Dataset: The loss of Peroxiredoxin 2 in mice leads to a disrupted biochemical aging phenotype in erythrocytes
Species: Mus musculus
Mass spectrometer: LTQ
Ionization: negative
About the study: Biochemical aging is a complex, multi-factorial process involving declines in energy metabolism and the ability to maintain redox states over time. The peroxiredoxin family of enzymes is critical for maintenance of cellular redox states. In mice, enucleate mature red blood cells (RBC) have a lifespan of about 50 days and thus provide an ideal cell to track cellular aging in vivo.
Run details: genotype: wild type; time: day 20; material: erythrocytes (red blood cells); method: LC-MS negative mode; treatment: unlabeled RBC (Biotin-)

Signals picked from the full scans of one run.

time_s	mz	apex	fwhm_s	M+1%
338	848.7	8.8e3	4	-
338	433.6	8.3e3	3	-
338	890.4	7.5e3	7	-
338	752.7	6.2e3	4	-
338	530.3	4.2e3	6	-
338	156.1	3.1e3	6	-
338	414.6	1.2e4	2	-
338	666.4	1.1e4	4	-
338	526.2	1.1e4	2	-
338	131.2	1.0e4	63	-
338	177.2	9.1e3	3	-
338	483.4	9.0e3	4	-
338	816.2	8.4e3	7	-
338	670.0	8.2e3	3	-
338	968.8	7.7e3	1	-
338	522.3	6.5e3	4	-
338	595.3	4.4e3	10	-
338	598.4	4.4e3	2	-
338	619.5	4.1e3	5	-
338	401.6	1.0e4	3	-
338	545.4	8.4e3	2	-
338	505.4	7.9e3	4	-
338	778.6	7.8e3	2	-
338	606.8	5.5e3	4	-
338	812.0	4.9e3	9	-
338	265.4	3.9e3	4	-
339	837.6	1.1e4	3	-
339	504.5	1.1e4	2	-
339	407.5	1.0e4	5	-
339	225.2	1.0e4	3	-
339	259.2	9.9e3	3	-
339	431.4	9.6e3	3	-
339	574.4	9.5e3	4	-
339	425.6	9.2e3	2	-
339	796.4	8.9e3	3	-
339	312.6	8.8e3	5	-
339	663.2	7.9e3	5	-
339	470.3	7.7e3	4	-
339	539.7	7.5e3	11	-
339	202.2	3.5e3	5	-
